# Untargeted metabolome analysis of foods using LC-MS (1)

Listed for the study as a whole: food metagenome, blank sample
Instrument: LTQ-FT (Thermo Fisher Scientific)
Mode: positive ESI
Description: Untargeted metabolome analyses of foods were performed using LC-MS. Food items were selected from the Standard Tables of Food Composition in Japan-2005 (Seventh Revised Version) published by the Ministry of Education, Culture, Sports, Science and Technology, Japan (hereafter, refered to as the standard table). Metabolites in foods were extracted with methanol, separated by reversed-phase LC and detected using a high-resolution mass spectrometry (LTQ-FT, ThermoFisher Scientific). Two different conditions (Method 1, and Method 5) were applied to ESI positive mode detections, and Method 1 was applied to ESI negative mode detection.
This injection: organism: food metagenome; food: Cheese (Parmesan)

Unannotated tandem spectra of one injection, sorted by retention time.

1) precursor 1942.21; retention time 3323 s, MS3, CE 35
peak_list <- data.frame(mz = c(1913.1321, 1914.1448, 1862.2544, 1929.9426, 1924.0085, 1925.1362, 1903.7976, 1919.9739, 1912.4219, 1935.1970, 1869.2551, 1921.6082, 1918.5366, 1901.8948, 1871.1062, 1870.1946, 1932.3308, 1897.3313, 1896.1484, 1930.9319, 1906.9485, 1809.8220, 1858.7915, 1920.9358, 1875.4175, 1904.5715, 1938.7366),
  intensity = c(100, 63, 34, 29, 24, 19, 19, 15, 13, 11, 9, 9, 9, 9, 8, 8, 7, 7, 7, 7, 7, 6, 6, 5, 5, 4, 4))

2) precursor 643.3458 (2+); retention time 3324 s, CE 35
peak_list <- data.frame(mz = c(838.5084, 1056.3486, 448.1297, 1001.5503, 230.1488, 285.1148, 609.4492, 594.4786, 692.2614, 501.3341),
  intensity = c(100, 58, 27, 20, 9, 9, 8, 7, 5, 5))

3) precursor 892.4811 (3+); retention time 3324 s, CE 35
peak_list <- data.frame(mz = c(935.6592, 1914.4866, 837.4759, 971.0901, 1953.1432, 1255.7905, 1093.1417, 1206.1698, 806.5112, 1976.9442, 738.9943, 735.3670, 1911.0784, 1998.4714, 1991.8674, 1893.8391, 1934.4622, 1994.5477, 1993.4823, 1973.3954, 1969.8007, 1961.0499, 804.5012, 1979.7482, 1939.5696, 1940.8236, 1199.5946, 1962.3988),
  intensity = c(100, 69, 64, 63, 51, 46, 44, 41, 32, 25, 24, 23, 22, 21, 20, 19, 18, 18, 18, 17, 16, 13, 13, 10, 10, 10, 10, 9))

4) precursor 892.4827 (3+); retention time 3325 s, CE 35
peak_list <- data.frame(mz = c(935.7662, 837.6039, 971.2544, 1206.4019, 1093.0967, 806.4207, 1255.9214, 1093.7368, 739.0472, 735.4157, 1999.9376, 812.7154, 1973.4435, 804.6739, 926.8906, 1199.5488, 1977.3900, 877.6365, 828.2726, 1920.6121, 1974.6022, 491.3198, 1954.9476, 872.3040, 1997.7355, 1904.3409, 1948.6940, 1052.6486),
  intensity = c(100, 70, 68, 49, 46, 38, 33, 27, 23, 21, 16, 14, 14, 13, 12, 11, 10, 9, 8, 8, 8, 7, 7, 6, 6, 6, 6, 6))

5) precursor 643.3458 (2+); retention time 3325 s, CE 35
peak_list <- data.frame(mz = c(838.4725, 1056.3635, 448.1129, 839.5186, 1001.5345, 609.4196, 285.0170, 230.1507, 1057.3351, 692.2054, 594.3456, 501.2006),
  intensity = c(100, 54, 24, 15, 15, 12, 11, 10, 10, 9, 7, 5))

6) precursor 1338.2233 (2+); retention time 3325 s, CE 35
peak_list <- data.frame(mz = c(1870.0519, 1941.1615, 806.4661, 735.4078, 1989.1742, 1940.4202, 1771.1508, 1255.7388, 1972.9979, 1990.7336, 1966.6213, 1993.7079, 1623.9679, 1968.3054, 1476.8912, 1992.6483, 1199.4769, 1956.7415, 1995.5325, 1986.2908, 570.3991, 1850.2107, 1320.6003, 491.3940, 1960.8734, 1999.8549, 1942.1765, 1871.0931),
  intensity = c(100, 93, 40, 32, 25, 24, 19, 19, 17, 12, 10, 8, 8, 8, 7, 6, 6, 6, 6, 5, 5, 5, 5, 5, 5, 4, 4, 4))

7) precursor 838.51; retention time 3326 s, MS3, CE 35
peak_list <- data.frame(mz = c(594.4675, 609.4898, 821.5696, 365.2479, 577.3663, 337.2563),
  intensity = c(100, 27, 21, 12, 11, 7))

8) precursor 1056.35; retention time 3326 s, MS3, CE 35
peak_list <- data.frame(mz = c(1028.2991, 758.4930, 364.2547, 365.1722, 383.4843, 454.3625, 901.9451, 1006.4111, 957.4686, 812.0675, 889.4899),
  intensity = c(100, 94, 70, 62, 61, 46, 44, 43, 32, 28, 24))

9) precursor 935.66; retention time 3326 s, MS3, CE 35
peak_list <- data.frame(mz = c(918.1145, 921.6979, 870.2095, 886.0724, 926.6885, 879.4041, 877.7822, 507.3342, 829.3582, 536.3152, 740.6890, 465.2532, 773.3214, 567.6868, 324.2148, 728.3147, 624.7966, 890.5451, 862.1584, 831.0588, 823.0836, 834.2453, 518.2808, 881.5331, 537.5264),
  intensity = c(100, 54, 31, 26, 24, 22, 21, 21, 18, 17, 14, 13, 13, 13, 12, 12, 11, 10, 9, 9, 8, 8, 7, 6, 6))

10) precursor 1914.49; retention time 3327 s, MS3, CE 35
peak_list <- data.frame(mz = c(1892.5278, 1907.2883, 1895.3562, 1903.6111, 1813.9700, 1889.5708, 1795.5327, 1894.2124, 1908.1975, 1886.2131, 1880.4651, 1910.5911, 1838.0071, 1874.2126, 1864.2046, 1843.0940, 1905.0288, 1911.6321, 742.9116, 1909.4739, 1871.5227, 1853.7800, 1865.2000, 1718.8672, 1888.1760, 1869.1553, 1846.1030, 1882.2708),
  intensity = c(100, 91, 86, 61, 51, 41, 29, 21, 21, 16, 16, 15, 14, 14, 13, 13, 11, 11, 10, 9, 9, 9, 8, 8, 8, 8, 8, 7))

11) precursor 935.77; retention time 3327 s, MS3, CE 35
peak_list <- data.frame(mz = c(917.7936, 918.5652, 921.8517, 879.2681, 886.0923, 870.5552, 926.7119, 912.8265, 821.7739, 789.9230, 700.9835, 801.0378, 792.5002, 812.4418, 765.8651, 857.6634, 849.1829, 863.6190, 730.3016, 909.3391, 884.4144, 839.6441, 822.5900, 777.1109, 871.9173, 321.0631, 519.1032, 355.1902),
  intensity = c(100, 95, 85, 75, 65, 62, 59, 51, 45, 30, 28, 27, 27, 26, 25, 23, 23, 22, 21, 20, 20, 20, 19, 18, 16, 15, 15, 14))

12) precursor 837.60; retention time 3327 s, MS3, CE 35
peak_list <- data.frame(mz = c(739.0178, 804.4299, 813.0651, 326.2122, 383.2166, 385.6019, 552.3255, 641.5728, 661.7685),
  intensity = c(100, 94, 73, 33, 28, 25, 25, 19, 15))

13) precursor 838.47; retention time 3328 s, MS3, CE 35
peak_list <- data.frame(mz = c(594.4013, 609.4781, 821.5207, 577.3489, 365.2625, 337.3363),
  intensity = c(100, 32, 18, 13, 9, 6))

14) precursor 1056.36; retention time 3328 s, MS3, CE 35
peak_list <- data.frame(mz = c(1028.7104, 812.3174, 794.6052, 890.9407, 933.9863),
  intensity = c(100, 78, 51, 38, 20))

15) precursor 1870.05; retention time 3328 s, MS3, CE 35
peak_list <- data.frame(mz = c(1850.1493, 1798.0299, 1842.4156, 1854.4393, 1770.9982, 1853.5580, 1852.4053, 1841.7997, 1836.1949, 834.3053, 1866.4274, 1864.7013, 1833.0879, 1720.4402, 1503.6436, 1819.2477, 1433.9597, 681.1073),
  intensity = c(100, 28, 27, 17, 16, 15, 15, 12, 12, 7, 7, 6, 6, 6, 5, 5, 5, 4))

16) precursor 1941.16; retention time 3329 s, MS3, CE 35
peak_list <- data.frame(mz = c(1913.0627, 1880.5051, 1939.2815, 1935.6094, 1923.8625, 1899.2522, 1928.6274, 1937.7771, 1843.5896, 1926.4451, 1927.5513, 1911.6492, 1791.9321, 1913.9958, 1905.7639, 1819.7271, 1931.1252, 1894.8477, 1886.3760, 1799.8433, 1808.4336, 1829.0010, 1885.5015, 1897.5005, 1902.7566, 1910.7566, 1898.6052, 1855.8379),
  intensity = c(100, 66, 62, 58, 41, 40, 38, 34, 33, 31, 29, 27, 23, 22, 19, 16, 14, 13, 13, 12, 12, 11, 11, 11, 10, 10, 9, 8))

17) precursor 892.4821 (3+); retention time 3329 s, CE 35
peak_list <- data.frame(mz = c(837.5746, 935.7849, 1093.3693, 1206.4166, 970.9897, 1255.9410, 1977.9065, 971.6223, 806.4724, 739.0681, 735.3836, 1963.3108, 1938.0785, 1987.1085, 1988.7938, 1199.5697, 1995.9539, 877.4735, 1983.7928, 1980.8656, 812.6758, 1052.5126, 1884.6013, 1849.6967, 926.8316, 1989.4519, 1906.2047, 491.2408),
  intensity = c(100, 92, 68, 51, 46, 40, 39, 33, 27, 26, 21, 21, 16, 16, 14, 14, 13, 12, 11, 10, 10, 9, 9, 9, 8, 8, 8, 8))

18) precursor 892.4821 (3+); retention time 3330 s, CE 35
peak_list <- data.frame(mz = c(935.5593, 837.5168, 1976.8358, 1093.1685, 1987.1871, 971.0103, 1255.7804, 806.4707, 1206.3290, 1922.3278, 1993.8580, 739.2168, 1950.0979, 1991.1310, 1936.7052, 1851.3210, 1889.0101, 735.4675, 1947.9952, 804.3311, 1965.6815, 1963.9791, 926.4741, 1884.4377, 1998.5419, 962.5993, 1935.3358, 872.1696),
  intensity = c(100, 83, 75, 62, 42, 38, 33, 32, 31, 30, 26, 24, 21, 19, 17, 15, 15, 15, 14, 13, 13, 13, 13, 12, 12, 12, 11, 11))

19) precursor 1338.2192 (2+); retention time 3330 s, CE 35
peak_list <- data.frame(mz = c(1870.0939, 1941.1575, 806.4500, 735.4976, 1985.0175, 1971.4601, 1997.8567, 1770.9186, 1995.9271, 1968.0448, 1623.9470, 1255.8069, 1990.8801, 1476.8524, 1938.8344, 1968.6462, 1972.6355, 1978.2162, 1999.5839, 1199.5157, 1957.1305, 1962.8728, 1946.0399, 1965.5426, 1940.4152, 1879.6698, 1881.5748, 1052.3958),
  intensity = c(100, 90, 34, 33, 32, 25, 17, 17, 15, 13, 12, 11, 9, 9, 8, 8, 7, 6, 6, 6, 6, 6, 6, 6, 5, 5, 5, 5))

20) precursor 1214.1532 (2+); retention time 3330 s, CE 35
peak_list <- data.frame(mz = c(1988.7009, 1997.7235, 1953.1324, 1895.9944, 1913.2175, 1879.5964, 1986.9906, 1995.7023, 1937.9860, 1983.1941, 1994.8685, 1856.9635, 1991.7780, 1905.3948, 1954.6801, 1933.9257, 1157.1973, 1279.1189, 1932.0403, 1953.9464, 1057.6744, 1947.5598, 1908.8855, 1862.3157, 1998.9949, 1977.5468, 1986.2850, 1906.3925),
  intensity = c(100, 66, 53, 46, 37, 37, 32, 32, 28, 27, 22, 21, 19, 19, 18, 17, 16, 16, 15, 14, 14, 14, 13, 13, 13, 12, 12, 12))

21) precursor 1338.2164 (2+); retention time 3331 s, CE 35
peak_list <- data.frame(mz = c(1871.0579, 1942.1086, 1870.0502, 1941.1635, 806.4177, 735.4732, 1976.0598, 1256.0547, 1994.2356, 1984.1127, 1990.6835, 1992.7395, 1770.9244, 1993.4304, 1771.9301, 807.5547, 1996.6917, 1963.4120, 736.5569, 491.3414, 1623.9098, 1476.9355, 1199.4327, 1937.8855, 1966.4794, 1320.5581, 1477.8812, 1979.0853),
  intensity = c(100, 86, 81, 65, 42, 42, 31, 29, 28, 27, 24, 16, 14, 13, 13, 11, 10, 9, 9, 8, 8, 8, 7, 6, 6, 6, 6, 6))

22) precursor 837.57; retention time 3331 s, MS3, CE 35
peak_list <- data.frame(mz = c(804.5448, 737.4107, 789.5150, 425.7734, 612.9468, 294.9892, 641.2535),
  intensity = c(100, 29, 17, 14, 13, 10, 10))

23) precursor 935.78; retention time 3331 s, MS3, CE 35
peak_list <- data.frame(mz = c(919.4176, 879.0930, 886.1567, 918.4712, 793.0186, 861.7967, 913.7187, 654.5204, 717.2156, 664.5828, 917.6829, 924.6812, 795.1757, 922.3560, 921.6600),
  intensity = c(100, 77, 73, 40, 29, 24, 18, 16, 15, 10, 7, 6, 5, 5, 4))

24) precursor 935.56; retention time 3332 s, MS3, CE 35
peak_list <- data.frame(mz = c(884.5787, 921.4559, 829.5680, 879.0105, 899.3589, 552.9484, 453.2214, 924.2131, 919.1297, 721.6776, 755.4039, 918.2973, 437.2530, 850.5372, 681.5361, 743.3271, 913.2327),
  intensity = c(100, 63, 46, 33, 33, 27, 27, 24, 22, 19, 17, 17, 16, 14, 7, 7, 7))

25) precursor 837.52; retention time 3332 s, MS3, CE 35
peak_list <- data.frame(mz = c(804.5428),
  intensity = c(100))

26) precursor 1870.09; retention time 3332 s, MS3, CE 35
peak_list <- data.frame(mz = c(1836.0608, 1842.2579, 1850.5701, 1808.1210, 1846.9095, 1864.8396, 713.2827, 1851.9066, 1794.9020, 1802.7208, 1861.6495, 1840.5121, 1275.5781, 970.3367, 1803.9467, 1130.6202, 1624.2101, 1834.8344, 1104.2817, 1814.5659, 1833.0630, 1831.6896, 1830.5074, 1853.5304, 1153.8835, 1824.6007, 1599.4194, 1770.3932),
  intensity = c(100, 67, 36, 22, 20, 17, 15, 15, 15, 13, 12, 11, 10, 10, 10, 9, 9, 7, 7, 7, 7, 7, 6, 6, 6, 5, 5, 5))

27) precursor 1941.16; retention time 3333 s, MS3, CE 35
peak_list <- data.frame(mz = c(1934.4688, 1936.2769, 1937.6423, 1913.0823, 1849.1094, 1888.6421, 1924.1394, 1930.3074, 1917.7981, 1895.9548, 1923.1616, 1925.0208, 1841.6289, 1896.9258, 1906.1367, 1880.1528, 1865.3022, 1844.4529),
  intensity = c(100, 28, 21, 19, 17, 12, 10, 7, 7, 7, 6, 6, 5, 5, 5, 5, 5, 4))

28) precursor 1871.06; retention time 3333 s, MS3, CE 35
peak_list <- data.frame(mz = c(1842.0773, 1770.9902, 1843.1851, 1853.1952, 1856.2650, 1824.8920),
  intensity = c(100, 19, 17, 12, 10, 5))

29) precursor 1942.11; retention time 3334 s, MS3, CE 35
peak_list <- data.frame(mz = c(1913.1748, 1916.4333, 1924.1350, 1933.6592, 1914.1169, 1912.1545, 1908.6477, 1869.8240, 1907.1926, 1891.5168, 1910.7546, 1897.1677, 1898.5676, 1825.0291, 1925.1851, 1882.6609, 1871.0105, 1896.1003, 1915.5703, 1810.7961, 1852.5137, 1923.2698, 1903.0234, 1876.5076, 1906.1384, 1905.0615, 1795.4617, 1835.5015),
  intensity = c(100, 40, 25, 24, 18, 15, 11, 11, 10, 10, 8, 8, 7, 7, 7, 7, 6, 5, 5, 5, 5, 5, 5, 5, 5, 5, 4, 4))

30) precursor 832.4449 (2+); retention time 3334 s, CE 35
peak_list <- data.frame(mz = c(774.2535, 775.2502, 1057.6741, 752.4258, 782.5842, 952.9896, 980.6507, 930.4929, 1656.8562, 710.4858, 810.0118, 607.4407, 756.2637, 813.4084, 1064.6729, 911.8938, 776.3968, 802.4227, 758.0032, 765.9769, 787.6763, 744.2565, 624.7839, 711.1506, 508.3821, 759.7507, 640.7219, 1156.6815),
  intensity = c(100, 43, 39, 32, 24, 17, 15, 15, 15, 15, 14, 14, 14, 13, 12, 12, 12, 11, 11, 10, 8, 8, 7, 7, 7, 6, 6, 6))

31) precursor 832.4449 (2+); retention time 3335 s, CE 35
peak_list <- data.frame(mz = c(775.2932, 774.4221, 810.1450, 607.3423, 1057.7360, 900.1948, 910.8576, 798.1220, 710.9489, 930.8640, 913.8388, 786.6788, 817.6617, 950.2979, 761.0674, 993.5901, 865.7150, 891.9244, 753.0272, 819.2504, 815.7879, 938.3359, 927.2529, 874.6357, 640.5894, 999.8354, 936.5908, 1024.0713),
  intensity = c(100, 79, 67, 67, 66, 54, 43, 42, 38, 36, 34, 33, 32, 31, 31, 29, 29, 28, 26, 25, 25, 25, 25, 20, 20, 20, 18, 18))

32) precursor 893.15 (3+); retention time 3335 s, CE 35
peak_list <- data.frame(mz = c(1995.8270, 1983.8290, 1992.2961, 935.8017, 1093.6722, 837.7238, 1256.1189, 1901.2172, 1948.6838, 1961.4441, 971.7946, 1953.3616, 735.6069, 739.2281, 1206.6509, 1985.0094, 806.3777, 1934.8835, 849.8096, 1998.9794, 1964.9808, 1960.6442, 1896.0618, 1992.9283, 1985.9608, 936.7073, 1028.1566, 1882.3806),
  intensity = c(100, 67, 61, 54, 45, 40, 35, 33, 33, 31, 24, 24, 21, 20, 17, 17, 16, 15, 15, 14, 14, 14, 13, 13, 12, 12, 12, 11))

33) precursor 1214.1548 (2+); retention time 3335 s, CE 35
peak_list <- data.frame(mz = c(1946.8009, 1990.6476, 1981.8523, 1959.3953, 1979.7507, 1982.9130, 1998.5338, 1949.7799, 1976.3268, 1907.2458, 1892.6233, 1992.1342, 1984.0692, 1975.1342, 1955.5544, 1970.5953, 1953.6757, 1985.9784, 1931.7804, 1893.3954, 1963.1202, 1995.0543, 1979.1501, 1980.9479, 1127.8967, 1908.5486, 1965.0886, 1867.5739),
  intensity = c(100, 75, 73, 56, 47, 44, 41, 31, 30, 30, 29, 28, 27, 27, 24, 22, 21, 20, 18, 18, 18, 14, 13, 13, 12, 12, 12, 12))

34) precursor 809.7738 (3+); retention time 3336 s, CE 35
peak_list <- data.frame(mz = c(1985.0037, 1983.9427, 1923.9559, 1986.4227, 1992.6526, 1973.3005, 1996.5017, 1962.8162, 1939.3339, 1922.2086, 882.4195, 1901.3196, 1988.0426, 1887.0358, 1967.6586, 896.4644, 1849.0715, 713.8516, 1958.7748, 1991.4752, 922.0366, 1911.8309, 792.6131, 1990.8165, 786.3900, 1943.8630, 1998.8695, 796.0156),
  intensity = c(100, 33, 30, 27, 23, 18, 17, 16, 16, 15, 15, 14, 13, 12, 12, 10, 10, 10, 9, 9, 8, 7, 7, 7, 6, 6, 6, 6))

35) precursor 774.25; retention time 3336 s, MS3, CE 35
peak_list <- data.frame(mz = c(701.8284, 752.5786, 711.0074, 757.0651, 653.4971, 645.1220, 765.5901, 583.6294, 761.2053, 682.5080, 513.5677),
  intensity = c(100, 98, 71, 60, 44, 36, 35, 29, 22, 8, 8))

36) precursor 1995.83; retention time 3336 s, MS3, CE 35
peak_list <- data.frame(mz = c(1956.6255, 1982.8662, 1931.6016, 1988.1882, 1984.6409, 1993.7063, 1891.4133, 1940.5110, 1932.4517, 1962.0447, 1985.7815, 1987.5627, 1975.1475, 1980.9504, 1885.8831, 1969.2002, 1857.7004, 1919.9673, 1983.8679, 1930.4272, 1973.0947, 1964.9963, 1953.8054, 1917.8000, 1922.9016, 1938.2668, 1989.2676, 1979.5081),
  intensity = c(100, 94, 70, 57, 47, 43, 42, 37, 26, 25, 24, 23, 21, 21, 20, 19, 19, 18, 17, 13, 12, 11, 11, 11, 11, 11, 10, 10))

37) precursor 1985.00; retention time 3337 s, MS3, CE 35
peak_list <- data.frame(mz = c(1934.6753, 1970.0620, 1931.8979, 1908.0764, 1955.7168, 1973.9119, 1966.6074, 1975.2803, 1935.3179, 1981.2742, 1951.1147, 1909.6931, 1971.9094, 1976.6467, 1916.1301, 1905.4431, 1949.4143, 1942.0852, 1828.7859, 1837.6077, 1914.2493, 1927.2136, 1957.0793, 1851.6772, 1968.2874, 1845.3767, 1925.8391),
  intensity = c(100, 68, 34, 32, 31, 22, 21, 17, 13, 13, 7, 7, 7, 7, 7, 7, 6, 6, 6, 6, 5, 5, 5, 5, 5, 5, 5))

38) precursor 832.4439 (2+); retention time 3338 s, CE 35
peak_list <- data.frame(mz = c(773.9518, 774.6998, 822.6891, 989.8674, 1003.6942, 938.3832, 884.1544, 1043.6519, 710.4465, 795.1361, 913.5208, 933.0341, 752.0705, 803.7285, 607.2895, 1015.9236, 974.3854, 973.3662, 876.3671, 719.1548, 813.3698, 770.5987, 711.1545, 1054.7239, 878.6120, 894.6955, 810.0577, 675.3947),
  intensity = c(100, 86, 46, 45, 38, 34, 34, 31, 30, 25, 25, 24, 24, 23, 21, 21, 20, 19, 19, 19, 18, 18, 16, 13, 11, 11, 11, 11))

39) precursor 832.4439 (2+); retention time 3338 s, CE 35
peak_list <- data.frame(mz = c(1057.5974, 607.3636, 508.2576, 757.9576, 908.5709, 1156.6835, 1189.2954, 475.2904, 409.1750, 583.4651),
  intensity = c(100, 69, 16, 16, 15, 7, 6, 5, 5, 4))

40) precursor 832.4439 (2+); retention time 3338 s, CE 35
peak_list <- data.frame(mz = c(1057.5945, 607.2670, 1058.7296, 757.9979, 508.2258, 908.5210, 1156.6558, 608.3405, 475.2710, 1189.2061, 603.4732, 1157.7183, 509.3105, 909.5877),
  intensity = c(100, 86, 28, 24, 22, 14, 11, 11, 7, 6, 5, 5, 4, 4))

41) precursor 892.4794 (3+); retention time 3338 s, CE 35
peak_list <- data.frame(mz = c(1994.8326, 1993.7604, 1985.4207, 1954.9301, 1996.9446, 1974.7244, 1986.0741, 1869.2913, 1946.8124, 1969.0978, 1868.1617, 1960.8707, 1999.6473, 1895.8551, 1966.7726, 1962.0726, 1980.6083, 1972.8571, 1940.4417, 1843.9333, 1970.1063, 1903.6295, 1924.0603, 1930.5101, 1992.6145, 1914.9303, 1948.1584, 1949.6874),
  intensity = c(100, 93, 67, 58, 50, 33, 30, 20, 19, 14, 14, 14, 13, 12, 12, 11, 11, 11, 10, 10, 10, 9, 9, 9, 8, 8, 8, 8))

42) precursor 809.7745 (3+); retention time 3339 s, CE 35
peak_list <- data.frame(mz = c(1968.1251, 1957.8962, 1974.2429, 1944.8811, 1964.7366, 922.2932, 1990.8676, 1981.1398, 1963.4514, 1976.6716, 1934.9011, 901.6702, 1996.9535, 1821.8370, 778.6243, 1931.1251, 1933.1521, 1839.5916, 896.5413, 1900.8944, 1941.3416, 1904.0670, 1985.8842, 1869.0812, 1908.0339, 1979.1497, 1998.6808, 1978.3800),
  intensity = c(100, 43, 22, 17, 16, 15, 15, 14, 14, 14, 13, 11, 11, 10, 10, 9, 8, 8, 8, 7, 7, 6, 6, 6, 5, 5, 5, 5))

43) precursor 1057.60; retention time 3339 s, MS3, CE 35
peak_list <- data.frame(mz = c(583.3950, 908.5232, 880.5647, 453.1844, 566.4293, 455.2280, 809.7244, 1040.3464, 475.4338, 424.9453, 565.3739, 809.0859, 863.8552, 1039.6147, 780.6374, 791.7422, 926.3176, 472.4843, 682.4600, 409.3293, 427.3211, 326.1444, 342.2545, 781.5171, 454.1929, 811.6760),
  intensity = c(100, 92, 20, 19, 15, 11, 10, 9, 9, 9, 8, 8, 7, 7, 6, 6, 5, 5, 5, 5, 5, 5, 4, 4, 4, 4))

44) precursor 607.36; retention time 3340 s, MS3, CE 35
peak_list <- data.frame(mz = c(508.1657, 413.2928, 480.1857, 409.0725, 579.2255, 589.4570),
  intensity = c(100, 11, 10, 7, 6, 5))

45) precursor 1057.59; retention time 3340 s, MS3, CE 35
peak_list <- data.frame(mz = c(583.3849, 908.4792, 809.6678, 453.2321, 472.4120, 880.6659, 455.3268, 566.4950, 1039.7266, 1040.6328, 565.3735, 811.5459, 960.7670, 342.4525, 427.5418, 549.9423, 555.4468, 475.3586, 682.4946, 338.3302),
  intensity = c(100, 80, 26, 17, 17, 16, 14, 13, 9, 9, 8, 7, 7, 6, 5, 5, 5, 5, 4, 4))

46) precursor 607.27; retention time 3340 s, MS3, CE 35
peak_list <- data.frame(mz = c(508.2493, 413.3038, 480.1996, 579.2488),
  intensity = c(100, 10, 9, 9))

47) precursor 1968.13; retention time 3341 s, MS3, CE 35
peak_list <- data.frame(mz = c(1951.9146, 1959.4827, 1942.6145, 1882.0823, 1956.7012, 1947.6519, 1945.1194, 1960.9548, 1922.7390, 1771.6267, 1965.7427, 1955.8269, 1823.3938, 1918.9060, 1933.5168, 1935.0691, 1431.3574, 1927.8870, 1919.6194, 1937.9866, 1908.3074, 1926.9460, 1964.2927, 1822.1533, 1914.1436, 1801.3530, 1932.4548, 1913.2305),
  intensity = c(100, 92, 85, 78, 53, 52, 51, 47, 34, 34, 32, 25, 23, 22, 18, 18, 17, 17, 16, 16, 16, 14, 12, 11, 10, 10, 10, 9))

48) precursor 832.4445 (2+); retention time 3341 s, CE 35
peak_list <- data.frame(mz = c(884.2844, 822.6024, 707.6808, 775.1859, 1083.6392, 1016.3093, 711.6153, 774.5053, 1094.1324, 734.6226, 813.0959, 1124.0933, 710.3088, 840.8928, 732.0987, 692.4023, 854.3432, 765.5312, 876.9976, 810.7785, 748.5692, 839.5905, 760.7247, 1650.0011, 702.5045, 1261.9832, 759.6130, 583.3336),
  intensity = c(100, 77, 72, 66, 63, 56, 52, 50, 43, 43, 39, 37, 37, 36, 32, 31, 31, 29, 27, 26, 24, 22, 21, 21, 21, 20, 17, 16))

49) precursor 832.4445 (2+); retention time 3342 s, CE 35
peak_list <- data.frame(mz = c(1057.5862, 607.2463, 508.3082, 757.8906, 908.5615, 1156.6724, 475.3270, 583.3882, 409.2289, 1189.6450),
  intensity = c(100, 80, 21, 14, 14, 11, 6, 4, 4, 4))

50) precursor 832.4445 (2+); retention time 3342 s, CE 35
peak_list <- data.frame(mz = c(1057.6064, 607.2759, 1058.6364, 508.2297, 758.1430, 908.5030, 608.4047, 1156.6064, 1189.3773, 475.2487, 583.4005, 409.2521),
  intensity = c(100, 77, 30, 20, 17, 12, 10, 9, 7, 6, 4, 4))

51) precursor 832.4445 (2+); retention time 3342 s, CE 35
peak_list <- data.frame(mz = c(607.3110, 1058.6517, 608.3511, 1059.6221, 1057.6910, 508.2629, 758.8434, 509.2756, 909.6877, 758.1810, 1157.6884, 475.2938, 914.7670, 609.5167, 583.4576, 476.3571, 910.6512, 1190.5198, 908.5159, 1158.8198, 821.2106, 584.4742, 749.4449, 1062.0010, 1156.8517, 902.4771, 1191.6460),
  intensity = c(100, 91, 68, 58, 49, 27, 21, 14, 12, 12, 10, 10, 9, 8, 8, 8, 7, 7, 6, 6, 5, 5, 5, 5, 5, 4, 4))
